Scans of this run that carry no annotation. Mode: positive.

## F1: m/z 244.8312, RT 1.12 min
120.1044 <94>  143.9905 <9>  154.0961 <18>  172.9011 <10>  182.9696 <10>  186.2113 <100>  197.0369 <12>  199.1307 <23>  200.0210 <9>  201.0804 <14>
209.1728 <19>  215.0128 <26>  215.1736 <19>  216.0088 <19>  217.0929 <59>  225.1087 <42>  225.9862 <20>  227.1170 <31>

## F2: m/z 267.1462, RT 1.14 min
107.0464 <26>  149.0825 <32>  180.9602 <13>  193.0713 <16>  194.9283 <15>  197.0844 <15>  206.9956 <14>  209.2091 <21>  223.2032 <31>  223.8030 <20>
225.1488 <28>  229.9874 <18>  231.0915 <19>  234.1174 <30>  247.1816 <100>  248.0836 <42>  249.9852 <16>  252.0190 <16>

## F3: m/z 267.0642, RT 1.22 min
111.8739 <15>  138.0456 <23>  149.1434 <15>  175.8679 <16>  182.0527 <18>  193.0843 <15>  195.1157 <18>  206.8965 <13>  209.0008 <23>  220.2420 <21>
223.8679 <13>  231.0966 <17>  232.9390 <16>  235.1450 <16>  247.1942 <100>  247.9864 <17>  248.2181 <22>  249.0779 <32>

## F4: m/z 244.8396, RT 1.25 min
103.0841 <7>  120.0826 <82>  131.0083 <9>  144.0531 <8>  172.0487 <9>  186.2070 <100>  187.1658 <17>  197.1572 <10>  199.0727 <13>  201.1147 <22>
208.8680 <8>  215.0849 <30>  217.0449 <84>  219.9256 <13>  225.0431 <21>  227.1257 <13>  228.1899 <9>  241.8033 <7>

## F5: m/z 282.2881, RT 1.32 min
107.1150 <11>  121.0728 <14>  135.1036 <20>  149.0784 <20>  163.1066 <17>  170.1612 <8>  177.1199 <15>  181.0150 <6>  191.1207 <10>  212.2202 <6>
222.1206 <9>  245.1411 <16>  247.2452 <100>  248.2602 <15>  263.1202 <16>  264.1708 <9>  265.1880 <85>  266.1565 <10>

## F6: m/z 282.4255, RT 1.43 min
109.0769 <8>  111.0683 <9>  125.1359 <8>  135.1203 <19>  149.1238 <10>  151.1181 <10>  163.1058 <19>  167.1008 <9>  177.1215 <10>  191.0438 <12>
210.1823 <7>  245.1392 <14>  247.1880 <100>  248.1952 <19>  263.1226 <17>  265.1701 <77>  266.1154 <9>  266.3053 <10>

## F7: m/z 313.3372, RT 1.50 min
109.1047 <100>  177.0993 <23>  215.1475 <21>  226.0217 <20>  239.1251 <21>  247.9155 <40>  253.0183 <38>  255.1704 <23>  257.2110 <50>  265.9869 <52>
270.0530 <25>  289.0848 <29>  292.0721 <30>  293.2546 <31>  294.0184 <43>  297.1684 <40>  297.8657 <24>  299.7563 <28>

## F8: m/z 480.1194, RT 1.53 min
195.1020 <5>  346.0603 <27>  398.2756 <8>  401.2708 <5>  408.1226 <5>  416.2003 <9>  419.1732 <5>  426.2528 <17>  427.1505 <12>  435.0322 <7>
442.2115 <10>  444.1781 <58>  445.2145 <15>  460.2306 <17>  461.2798 <6>  462.2399 <100>  462.7267 <5>  463.2128 <36>

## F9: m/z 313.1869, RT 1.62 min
111.0536 <32>  123.0883 <36>  139.0463 <37>  147.1072 <38>  172.1837 <100>  219.2133 <53>  222.2105 <26>  237.1793 <58>  239.2081 <40>  250.9904 <28>
253.1317 <35>  258.2007 <38>  270.9286 <41>  277.1115 <27>  293.1156 <45>  294.2092 <50>  296.0771 <56>  297.1720 <29>

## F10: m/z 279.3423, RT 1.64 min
118.9906 <9>  121.0562 <9>  123.0844 <15>  148.9712 <16>  157.0860 <53>  170.0056 <33>  171.0866 <24>  208.0544 <13>  235.0084 <9>  241.0979 <13>
243.1081 <12>  245.2621 <15>  260.0573 <15>  261.0849 <11>  262.0453 <17>  263.1837 <22>  264.0244 <100>  265.0728 <18>

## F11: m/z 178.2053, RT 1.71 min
149.8949 <10>  150.0816 <12>  157.8758 <4>  158.8973 <100>  159.9320 <5>  176.1379 <3>

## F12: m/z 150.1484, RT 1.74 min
108.1149 <37>  130.0485 <15>  130.9242 <100>  145.8961 <29>

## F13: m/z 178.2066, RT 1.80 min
117.0532 <2>  150.0781 <12>  157.9079 <4>  158.9055 <100>  159.8510 <13>

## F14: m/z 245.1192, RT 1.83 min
107.1444 <8>  120.0669 <87>  160.9592 <10>  172.1084 <8>  175.1492 <8>  186.2118 <58>  187.1390 <11>  197.0393 <7>  199.1042 <7>  208.8656 <9>
209.0709 <11>  215.1083 <21>  216.0782 <17>  217.0736 <100>  225.0867 <10>  227.0885 <15>  228.0683 <13>  233.2092 <8>

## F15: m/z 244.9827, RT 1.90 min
120.0703 <97>  120.9594 <8>  163.2091 <7>  171.1470 <7>  172.1467 <7>  185.0849 <10>  186.1941 <66>  187.0817 <12>  189.0219 <7>  201.1738 <21>
215.0163 <7>  216.0726 <14>  217.0980 <100>  225.1361 <13>  225.8589 <9>  227.0286 <12>  227.2031 <17>  228.0686 <9>

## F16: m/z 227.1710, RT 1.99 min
121.1074 <3>  133.1152 <3>  141.1654 <2>  153.0532 <3>  165.0540 <6>  167.0220 <3>  182.1464 <3>  183.0012 <100>  183.9931 <7>  194.9596 <2>
207.1810 <5>  208.0863 <6>  209.0856 <17>

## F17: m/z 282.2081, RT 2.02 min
111.0519 <9>  121.1238 <10>  135.1083 <17>  137.1803 <6>  149.0677 <15>  163.1807 <13>  165.1316 <7>  167.0573 <7>  177.1725 <12>  184.0231 <6>
191.1985 <7>  245.2610 <10>  247.2139 <100>  248.2951 <17>  263.1771 <17>  264.1779 <9>  265.2230 <75>  266.1902 <8>

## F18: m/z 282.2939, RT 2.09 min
111.1395 <11>  121.0707 <15>  123.1536 <16>  135.1694 <17>  149.0446 <16>  158.1344 <10>  163.1006 <17>  164.0856 <11>  165.0964 <16>  177.1651 <16>
191.1824 <13>  245.1646 <20>  247.2143 <100>  248.2144 <13>  263.1739 <26>  264.2145 <16>  265.2018 <100>  266.0894 <24>

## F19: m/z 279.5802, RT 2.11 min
142.1736 <11>  148.9338 <11>  157.0720 <73>  167.0527 <8>  170.1237 <17>  171.1057 <60>  175.0691 <10>  189.0917 <12>  202.1468 <9>  208.1072 <20>
219.0770 <9>  233.9484 <19>  243.1241 <9>  245.1520 <18>  259.9900 <8>  261.1506 <9>  263.1621 <30>  264.0653 <100>

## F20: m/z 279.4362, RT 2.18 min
109.1154 <9>  121.1112 <15>  157.0639 <44>  170.0567 <27>  171.1068 <53>  181.0403 <9>  204.9471 <9>  205.1812 <15>  206.2324 <11>  243.0762 <20>
250.9903 <9>  261.1150 <18>  261.2904 <9>  262.0170 <17>  263.1512 <31>  264.0527 <100>  264.9475 <11>  273.8030 <9>

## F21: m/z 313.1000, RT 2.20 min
109.1318 <100>  110.0839 <43>  117.1136 <37>  123.0987 <58>  163.1033 <48>  173.1144 <34>  231.0843 <31>  237.2718 <65>  239.2846 <31>  253.0974 <84>
257.1856 <46>  266.0010 <59>  268.0303 <30>  291.9910 <32>  293.1854 <52>  294.0829 <75>  295.1828 <49>  296.0584 <60>

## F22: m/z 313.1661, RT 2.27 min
108.1382 <38>  109.0741 <55>  123.1279 <28>  133.1584 <32>  135.1304 <33>  172.1896 <22>  178.1158 <26>  195.0528 <45>  222.2405 <34>  224.1018 <28>
237.0488 <64>  239.0963 <38>  241.0201 <46>  253.0670 <28>  257.2453 <100>  277.0934 <45>  295.0891 <65>  301.0222 <27>

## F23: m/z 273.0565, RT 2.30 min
143.0618 <23>  144.0440 <100>  145.0623 <2>  161.0273 <3>  226.2266 <3>  227.9362 <5>  228.9145 <2>  229.1607 <2>  245.0916 <3>  255.0953 <23>
256.0437 <25>

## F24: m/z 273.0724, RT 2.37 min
140.0895 <2>  143.0358 <9>  144.0823 <100>  145.0632 <6>  151.0512 <3>  187.0166 <3>  227.1719 <3>  227.9684 <10>  229.1206 <3>  240.0499 <3>
244.0488 <2>  253.1154 <5>  254.1260 <2>  255.0970 <23>  256.1077 <27>  256.7717 <2>  257.2280 <2>

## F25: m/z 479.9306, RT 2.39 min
235.9896 <11>  277.0300 <9>  346.0359 <21>  358.9996 <9>  362.2094 <10>  398.1765 <23>  399.1078 <10>  415.3088 <13>  416.1521 <12>  417.0862 <17>
427.2622 <9>  433.9780 <9>  444.2366 <81>  445.2367 <20>  460.1937 <42>  462.2552 <100>  463.0163 <18>  463.3284 <20>

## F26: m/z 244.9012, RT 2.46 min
113.0841 <10>  120.0344 <99>  144.0052 <20>  145.9279 <9>  161.0254 <12>  172.0837 <12>  173.1421 <9>  187.0500 <12>  197.0935 <14>  200.0730 <8>
201.1085 <16>  203.8993 <8>  209.1264 <10>  215.1212 <54>  217.0162 <100>  225.0158 <10>  226.0096 <8>  227.1952 <12>

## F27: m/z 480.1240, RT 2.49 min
165.0531 <8>  252.0528 <9>  253.9520 <8>  255.9824 <7>  332.1122 <7>  378.2122 <12>  398.1724 <13>  402.1298 <8>  407.8458 <8>  426.2411 <15>
442.2520 <12>  444.1969 <40>  445.1153 <12>  445.3623 <9>  460.2299 <15>  461.1569 <7>  462.2624 <100>  463.2991 <17>

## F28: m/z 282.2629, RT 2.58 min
121.1173 <15>  123.1488 <10>  135.1125 <26>  149.1595 <17>  153.0237 <8>  163.2142 <11>  170.2130 <8>  177.1260 <11>  183.2059 <8>  191.1768 <11>
245.0750 <11>  247.2271 <100>  248.2291 <19>  263.1624 <17>  264.2784 <9>  265.2164 <91>  266.0259 <8>  266.2043 <7>

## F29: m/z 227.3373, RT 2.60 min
114.1162 <8>  151.0247 <3>  165.0340 <3>  180.9789 <2>  181.9911 <8>  183.0431 <100>  184.1399 <10>  186.8071 <3>  204.9896 <3>  206.9901 <2>
208.0495 <5>  208.9563 <15>  209.1515 <5>

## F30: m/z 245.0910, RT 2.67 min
120.0541 <59>  120.9924 <5>  126.9641 <10>  144.0362 <8>  151.1468 <11>  160.9863 <8>  167.1156 <7>  186.2130 <98>  197.0208 <8>  201.0235 <14>
209.0383 <14>  212.0530 <7>  214.9537 <18>  215.1668 <21>  217.1036 <100>  225.1121 <28>  227.0612 <32>  228.1054 <20>

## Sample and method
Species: Fungi
Acquired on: amaZon X
Preparation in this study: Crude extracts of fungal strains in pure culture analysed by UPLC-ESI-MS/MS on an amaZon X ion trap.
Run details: method: UPLC-ESI-MS/MS, amaZon X; setting: root endosphere isolate; material: crude extract of pure fungal culture
Project: Metabolomics-based chemotaxonomy of root endophytic fungi - UPLC-ESI-MS/MS dataset
MassIVE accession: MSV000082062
